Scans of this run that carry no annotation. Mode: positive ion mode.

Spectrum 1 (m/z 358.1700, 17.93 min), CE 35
324.952	100
342.917	86
341.827	34
294.096	24
324.238	21
295.968	19
288.988	16
296.994	16
307.027	13
295.079	12
271.120	12
162.949	8
259.856	7
258.867	7

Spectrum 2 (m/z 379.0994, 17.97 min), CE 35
361.298	100
247.087	87
251.192	63
335.810	52
362.134	30
179.001	28
248.004	21
277.228	21
290.909	20
363.233	16
337.239	16
194.042	15
253.939	14
343.389	13

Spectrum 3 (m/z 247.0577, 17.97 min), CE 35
229.154	100
200.979	60
232.068	28
86.073	21
172.939	11
211.058	11
187.010	10
175.058	10
203.086	9
219.099	8
204.983	7
166.969	6
163.033	6
183.003	5

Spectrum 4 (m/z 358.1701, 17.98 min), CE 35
295.991	100
294.899	71
341.824	63
341.119	48
340.369	37
259.823	34
258.855	22
209.861	15
115.022	14
208.794	9
258.153	9
116.030	8
312.863	7
255.171	6

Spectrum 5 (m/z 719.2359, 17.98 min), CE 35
379.204	100
574.353	46
408.923	27
529.247	19
546.698	19
558.603	9
381.095	7

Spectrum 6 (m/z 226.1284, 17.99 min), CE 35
208.882	100
208.159	35
162.942	11
180.187	8

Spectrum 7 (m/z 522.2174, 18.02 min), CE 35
182.092	100
165.058	16

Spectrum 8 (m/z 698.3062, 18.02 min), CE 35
651.858	100
608.230	56
518.130	34
326.058	28
409.213	20
356.186	19

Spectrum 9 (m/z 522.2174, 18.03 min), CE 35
182.036	100
183.027	60
165.007	14
166.083	9
353.302	6
315.252	5

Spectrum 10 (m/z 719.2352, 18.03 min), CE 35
655.005	100
559.254	68
558.602	42
229.161	34
381.201	31
702.392	30
528.976	21
422.811	15

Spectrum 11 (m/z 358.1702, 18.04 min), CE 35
296.038	100
340.748	77
295.159	60
259.793	55
341.745	47
208.983	11
313.177	9
114.895	6
299.058	5
342.401	5
338.934	4
209.856	4

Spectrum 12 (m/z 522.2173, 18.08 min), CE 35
182.027	100
164.998	18

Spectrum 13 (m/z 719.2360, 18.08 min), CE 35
451.905	100
587.236	94
621.275	79
552.030	72
592.691	58
527.340	46
615.006	34
397.076	31
569.078	30
361.205	19

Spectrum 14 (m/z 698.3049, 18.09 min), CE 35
462.031	100
458.269	89
595.752	79
651.461	70
422.226	57
569.279	50
565.916	41
536.208	28
679.967	25

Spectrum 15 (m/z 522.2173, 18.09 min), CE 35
182.055	100
183.117	78
165.020	17
353.342	9
166.044	8
352.372	6
315.152	5

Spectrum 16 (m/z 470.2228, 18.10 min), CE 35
424.082	100
378.157	10
276.033	5
388.113	5
382.023	4
360.297	4

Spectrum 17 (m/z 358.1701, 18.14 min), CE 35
294.939	100
340.724	47
258.877	35
294.262	15
208.952	11
340.048	11
115.044	7
257.966	7

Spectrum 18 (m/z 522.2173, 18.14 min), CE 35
182.031	100
164.968	15

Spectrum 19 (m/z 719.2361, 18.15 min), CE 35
525.586	100
701.471	72
451.702	44
659.154	37
510.757	33
553.124	31
587.119	22
305.271	19

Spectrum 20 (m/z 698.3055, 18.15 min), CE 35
590.094	100
407.213	58
593.934	42
598.749	25
568.111	16

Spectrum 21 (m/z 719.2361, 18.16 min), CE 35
419.410	100
622.325	51
425.473	48
566.450	33
576.157	16

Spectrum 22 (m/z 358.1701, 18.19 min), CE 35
294.954	100
340.904	44
258.829	32
294.234	17
340.275	11
208.929	11
114.963	5
339.674	5

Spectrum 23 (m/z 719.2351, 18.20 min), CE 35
587.123	100
701.498	97
556.614	86
527.205	86
658.968	74
643.264	61
585.132	56
395.030	49
479.559	27
474.990	14
379.217	12

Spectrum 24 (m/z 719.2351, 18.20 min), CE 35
512.190	100
527.907	87
680.803	46
378.976	38
528.510	35
411.978	15
380.031	11
702.492	10

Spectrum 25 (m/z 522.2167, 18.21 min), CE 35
182.013	100
183.010	80
164.966	17
353.283	10
165.941	8
315.096	7
425.043	6

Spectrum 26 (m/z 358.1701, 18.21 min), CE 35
296.068	100
340.768	61
294.984	60
341.885	51
259.766	31
258.707	22
313.076	10
209.855	10
294.189	9
271.181	9
339.376	7
114.983	6
242.012	4
115.966	4

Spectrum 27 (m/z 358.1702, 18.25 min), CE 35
294.888	100
340.886	36
258.874	28
208.835	11
340.104	8
114.988	5

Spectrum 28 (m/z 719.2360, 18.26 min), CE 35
660.377	100
527.303	95
528.387	95
543.413	64

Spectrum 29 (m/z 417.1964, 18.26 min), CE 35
399.248	100
400.244	79
381.082	46
225.162	43
356.404	40
208.987	35
296.123	34
328.825	34
152.038	32
226.939	26
177.028	25
354.916	24
369.265	23
389.395	23

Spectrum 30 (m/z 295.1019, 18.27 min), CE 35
228.259	100
214.074	86
277.176	77
205.038	74
271.219	53
259.159	47
114.937	45
248.947	41
189.969	33
250.174	30
132.882	25
144.949	24
241.080	17
96.947	15

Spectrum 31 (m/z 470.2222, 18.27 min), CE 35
424.085	100
378.056	12
275.958	7
360.139	5

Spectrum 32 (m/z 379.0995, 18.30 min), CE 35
361.219	100
360.411	63
247.033	50
332.893	41
230.983	34
274.091	27
181.039	26
213.154	13
313.102	10
273.038	8
348.762	8
331.956	7
293.169	6
351.231	6

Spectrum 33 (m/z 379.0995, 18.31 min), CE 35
362.922	100
219.029	30
319.044	28
201.007	27
292.913	18
337.272	13
191.246	12
306.289	11
344.964	11
308.283	8
251.113	8
247.112	8
277.132	7
233.101	6

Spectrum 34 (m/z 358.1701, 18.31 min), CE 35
324.945	100
342.937	74
294.190	37
324.181	21
288.875	19
297.034	17
296.038	16
342.169	13
306.775	13
179.952	8
259.801	8
144.948	7
162.929	7
337.283	6

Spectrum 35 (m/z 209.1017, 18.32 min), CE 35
162.970	100
191.037	44
145.016	12
181.084	11
167.968	11
177.121	4
153.059	4
167.026	4
149.089	4

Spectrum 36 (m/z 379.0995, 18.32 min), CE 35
247.093	100
251.290	49
291.033	49
361.198	40
318.931	37
352.060	34
333.066	34
362.123	33
263.021	32
302.224	26
335.410	26
289.901	24
253.279	22
244.137	22

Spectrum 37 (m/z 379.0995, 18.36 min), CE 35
181.107	100
330.943	94
247.059	82
322.998	76
351.112	69
288.931	64
361.373	58
231.275	43
318.752	42
263.156	40
359.312	38
363.089	37
348.104	33
280.760	32

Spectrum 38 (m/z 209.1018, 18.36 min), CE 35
162.910	100
191.089	39
181.076	14
167.994	9
176.979	8
167.089	8
148.980	6
144.989	6

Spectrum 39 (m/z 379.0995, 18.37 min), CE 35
363.143	100
201.020	41
218.944	39
319.179	29
345.070	13
335.031	13
362.446	12
251.156	11
321.135	11
247.160	10
291.119	9
278.273	6
265.047	4

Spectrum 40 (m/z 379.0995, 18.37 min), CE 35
247.055	100
361.184	83
277.071	53
362.226	53
336.070	45
232.009	34
290.807	31
319.041	23
333.156	22
278.089	19
289.875	18
305.368	18
245.285	17
288.868	16

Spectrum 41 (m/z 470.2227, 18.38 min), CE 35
424.117	100
378.178	12
382.064	11
276.098	7
359.912	6
336.066	5

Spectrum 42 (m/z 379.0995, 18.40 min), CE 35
333.275	100
360.338	93
231.030	85
246.978	71
361.170	65
331.187	63
250.143	57
288.071	51
264.858	48
243.069	48
216.164	44
289.169	43
335.210	30
277.058	26

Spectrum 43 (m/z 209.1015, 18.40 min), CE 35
162.918	100
191.023	36
168.044	13
181.005	13
145.028	10
167.074	5
177.091	5

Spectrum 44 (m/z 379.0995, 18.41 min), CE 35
363.068	100
219.017	56
345.039	37
201.025	29
319.252	14
290.970	10
337.118	8
247.249	7
248.114	6
372.161	6
251.126	5
321.284	5
334.919	4

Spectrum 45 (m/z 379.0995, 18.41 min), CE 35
247.055	100
251.246	62
333.051	49
264.933	47
262.986	47
361.208	33
200.945	32
216.906	30
334.062	30
291.239	28
336.057	28
362.002	27
234.064	27
255.930	26

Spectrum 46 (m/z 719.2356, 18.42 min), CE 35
616.746	100
303.135	80
558.971	63
623.195	46
296.978	42

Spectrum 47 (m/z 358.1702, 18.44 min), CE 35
342.731	100
324.908	99
294.060	34
295.934	25
296.947	20
323.888	15
288.951	15
294.795	14
272.043	11
307.015	10
337.228	10
259.714	9
126.929	8
198.072	7

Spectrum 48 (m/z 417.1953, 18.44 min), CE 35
399.219	100
327.254	54
256.108	53
338.995	46
270.212	43
123.136	40
300.949	33
313.164	29
321.294	29
310.767	29
361.037	29
400.105	27
283.130	24
395.222	22

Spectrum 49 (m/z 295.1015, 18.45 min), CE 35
228.022	100
277.144	88
258.955	76
205.113	69
114.957	61
271.240	59
214.130	57
248.968	45
145.017	40
241.112	27
250.258	26
96.940	26
206.854	25
132.897	24

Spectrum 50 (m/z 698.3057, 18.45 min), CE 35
655.200	100
565.038	54
509.239	43
507.058	39
298.780	36
523.275	31
395.219	19

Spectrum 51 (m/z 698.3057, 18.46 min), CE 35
530.120	100
567.653	9
625.207	7
431.435	5
535.227	4

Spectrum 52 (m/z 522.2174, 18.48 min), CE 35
182.002	100
164.964	19

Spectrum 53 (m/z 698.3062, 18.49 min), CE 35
522.097	100
680.318	82
652.280	70
413.819	48
462.122	45
517.820	42
326.893	25

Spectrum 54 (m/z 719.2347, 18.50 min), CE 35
559.084	100
381.129	91
577.048	79
684.993	61
499.292	31
297.012	15

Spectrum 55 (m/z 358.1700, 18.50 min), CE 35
324.898	100
342.985	67
342.074	47
294.297	37
297.017	21
296.154	18
271.196	12
306.978	12
341.233	11
288.977	11
276.708	7
198.088	7
180.076	7
324.202	6

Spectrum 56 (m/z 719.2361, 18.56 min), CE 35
637.450	100
669.705	67
452.769	34
659.338	23
446.742	21
701.195	15
585.205	10
535.022	9

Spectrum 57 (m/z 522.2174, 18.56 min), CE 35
182.068	100
165.018	14

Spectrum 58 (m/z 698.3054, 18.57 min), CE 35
652.106	100
566.091	78
535.242	59
564.118	39
679.771	31
595.370	20

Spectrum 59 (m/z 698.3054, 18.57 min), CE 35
530.039	100
360.322	33
680.193	25
609.981	20
511.302	20
621.695	16
535.568	15
596.164	14
682.211	13

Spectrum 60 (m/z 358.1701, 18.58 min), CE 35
296.007	100
341.857	47
294.979	46
340.422	40
259.801	21
341.111	20
271.022	15
258.915	14
209.912	7
209.035	6
278.211	5
294.114	5

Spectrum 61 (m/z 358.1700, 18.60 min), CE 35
294.920	100
340.681	53
258.846	36
294.227	18
208.917	12
115.003	8

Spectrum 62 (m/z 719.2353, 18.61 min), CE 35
525.134	100
587.123	84
590.557	53
379.098	43
548.691	21
585.335	21
585.956	16

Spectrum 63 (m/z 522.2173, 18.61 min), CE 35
182.008	100
165.037	14

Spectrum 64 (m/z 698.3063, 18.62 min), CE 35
357.031	100
390.258	85
563.935	47
524.126	33
290.869	17

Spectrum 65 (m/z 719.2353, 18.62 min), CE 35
549.228	100
395.960	87
530.596	73
496.081	59
586.083	56
292.093	49
539.960	46

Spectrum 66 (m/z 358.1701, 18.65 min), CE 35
294.896	100
258.807	31
208.813	12
294.174	7
114.983	6
257.936	4

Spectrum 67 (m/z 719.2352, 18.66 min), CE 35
533.938	100
615.049	84
395.237	77
454.998	30
527.024	27
701.285	23
541.023	21
569.179	19
241.108	16
469.241	11
585.318	9

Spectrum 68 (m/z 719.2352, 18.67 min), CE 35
548.930	100
527.977	78
591.191	47
380.354	11

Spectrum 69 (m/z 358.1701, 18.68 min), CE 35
295.787	100
294.864	62
341.900	49
259.799	34
341.142	19
271.216	9
208.950	9
209.941	6
114.958	5
277.993	5

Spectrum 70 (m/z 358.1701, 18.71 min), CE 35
295.005	100
340.834	36
258.776	29
340.058	14
208.871	11
294.052	11
114.991	5
258.038	5

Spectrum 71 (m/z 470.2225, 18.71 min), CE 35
424.001	100
378.196	11
275.975	6
262.053	4
321.997	4

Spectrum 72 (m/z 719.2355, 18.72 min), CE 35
702.281	100
674.618	90
652.684	89
622.949	64
217.006	23
550.106	21
360.391	17
529.411	17

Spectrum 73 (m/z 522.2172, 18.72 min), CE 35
181.981	100
183.062	68
165.009	12
166.098	12
315.226	6

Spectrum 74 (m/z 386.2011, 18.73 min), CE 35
294.909	100
282.161	60
368.154	55
258.719	47
366.228	43
369.233	31
178.223	30
209.068	27
318.905	27
253.938	27
188.911	18
297.978	14
340.664	12
115.052	11

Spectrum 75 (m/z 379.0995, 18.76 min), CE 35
243.273	100
333.970	70
247.003	70
277.047	65
263.005	62
333.252	61
217.041	56
298.254	52
314.002	49
275.039	41
250.150	39
265.067	36
347.326	35
303.210	35

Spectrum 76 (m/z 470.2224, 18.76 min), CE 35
424.062	100
378.102	14
423.454	9
335.850	6
381.972	5
452.117	5
322.053	4

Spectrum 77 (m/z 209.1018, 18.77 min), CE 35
162.948	100
191.127	38
144.938	14
167.990	11
181.044	11
167.146	5
193.053	5
164.952	5

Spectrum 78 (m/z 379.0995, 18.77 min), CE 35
363.154	100
201.039	38
218.922	32
345.045	30
319.135	23
335.124	11
290.946	9
277.177	7
337.095	7
321.038	6
262.791	5
162.092	5
250.964	4
372.129	4

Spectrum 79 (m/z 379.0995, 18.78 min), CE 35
335.970	100
251.126	77
361.148	76
247.002	69
362.148	65
231.845	25
263.122	23
315.762	23
356.041	23
265.719	21
334.848	21
276.200	20
347.848	18
319.085	18

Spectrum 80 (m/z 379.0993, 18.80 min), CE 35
361.158	100
358.323	94
332.977	87
247.032	83
335.120	82
181.004	78
331.049	59
216.057	57
359.949	57
181.963	53
248.970	50
301.143	38
270.826	38
264.856	33

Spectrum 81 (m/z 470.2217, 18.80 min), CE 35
424.117	100
378.019	24
276.172	9
382.247	6
452.311	6

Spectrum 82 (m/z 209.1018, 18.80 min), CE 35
162.844	100
191.022	41
181.080	14
144.985	9
168.012	8
166.990	6
193.035	6

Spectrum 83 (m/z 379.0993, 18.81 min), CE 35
363.121	100
218.991	55
318.974	31
201.012	28
344.787	22
290.881	17
362.090	16
316.830	14
335.065	13
249.118	13
321.030	12
247.003	12
263.047	10
334.241	9

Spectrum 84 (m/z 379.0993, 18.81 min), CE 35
247.129	100
334.059	46
336.189	44
251.219	36
271.776	30
261.298	29
321.071	27
248.033	26
304.911	25
310.190	17
365.322	16
219.146	14
278.064	13
319.172	13

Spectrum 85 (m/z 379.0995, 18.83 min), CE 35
318.968	100
360.269	76
313.207	75
217.231	59
246.961	55
289.134	44
273.127	44
324.892	42
260.897	42
277.135	35
181.101	31
295.184	30
130.048	26
361.889	25

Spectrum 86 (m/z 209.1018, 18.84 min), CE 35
162.802	100
191.071	37
181.077	11
145.016	9
167.989	8
167.091	5
176.985	5
149.068	5

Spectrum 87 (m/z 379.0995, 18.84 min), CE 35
247.045	100
362.161	83
361.122	81
335.858	61
333.110	48
334.268	44
305.240	41
331.097	40
251.223	34
371.254	32
289.141	26
216.932	23
245.142	21
233.025	19

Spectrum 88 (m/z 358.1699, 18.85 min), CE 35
324.843	100
342.873	96
294.244	25
297.015	21
324.189	20
295.983	19
341.213	15
341.973	12
271.095	12
289.216	12
272.035	10
306.929	9
337.213	8
162.950	7

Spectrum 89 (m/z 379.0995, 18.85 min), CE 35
363.143	100
201.040	39
219.027	33
251.051	21
344.873	19
319.025	18
291.004	13
362.313	12
335.037	11
321.040	10
248.884	6
278.197	6
247.017	6
297.212	5

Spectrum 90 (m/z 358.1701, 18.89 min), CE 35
324.906	100
342.842	74
294.255	33
341.799	29
296.947	18
306.868	17
289.143	14
295.904	12
271.208	10
323.917	9
258.759	6
197.994	6
337.056	5
127.082	4

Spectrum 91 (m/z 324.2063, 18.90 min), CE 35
268.123	100

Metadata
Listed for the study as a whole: Petroselinum crispum, blank sample
Mass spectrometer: LTQ-FT (Thermo Fisher Scientific)
Sample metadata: treatment: cultivation shelf grown; cultivar: Paramount; tissue: shoot; organism: Petroselinum crispum
Dataset: LC-MS analysis of parsley
Accession: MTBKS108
